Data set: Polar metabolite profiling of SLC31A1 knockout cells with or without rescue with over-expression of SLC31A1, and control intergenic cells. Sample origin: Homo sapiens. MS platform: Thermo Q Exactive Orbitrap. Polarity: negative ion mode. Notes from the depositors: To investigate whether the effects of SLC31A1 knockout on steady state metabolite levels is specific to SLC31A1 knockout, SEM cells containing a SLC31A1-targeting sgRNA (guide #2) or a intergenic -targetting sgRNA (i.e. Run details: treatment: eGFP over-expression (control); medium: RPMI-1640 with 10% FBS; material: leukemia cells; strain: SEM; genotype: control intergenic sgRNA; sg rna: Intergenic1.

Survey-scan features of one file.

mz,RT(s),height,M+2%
223.046,534,1.0e6,-
383.048,534,9.7e5,-
263.041,534,9.5e5,-
306.064,534,9.2e5,-
303.017,534,9.2e5,-
593.961,534,9.0e5,-
305.052,534,8.7e5,-
321.028,534,8.5e5,-
275.093,534,8.2e5,-
586.993,534,7.9e5,-
332.031,534,7.8e5,-
345.995,534,7.7e5,-
378.073,534,7.5e5,-
275.041,534,7.5e5,-
390.983,534,7.4e5,-
313.062,534,7.4e5,-
299.025,534,7.3e5,-
349.059,534,7.2e5,-
263.987,534,7.0e5,-
395.064,534,7.0e5,-
183.007,534,6.9e5,-
282.994,534,6.3e5,-
220.993,534,6.3e5,-
246.063,534,6.1e5,-
254.078,534,6.1e5,-
244.988,534,6.0e5,-
410.961,534,5.9e5,-
352.094,534,5.9e5,-
426.955,534,5.6e5,-
252.993,536,6.3e5,-
265.037,539,4.7e6,-
191.037,539,4.5e6,-
179.020,539,4.4e6,-
364.058,539,4.0e6,-
138.015,539,3.7e6,-
336.063,539,3.5e6,-
368.089,539,3.2e6,-
308.067,539,3.1e6,-
418.009,539,3.1e6,-
132.900,539,2.4e6,-
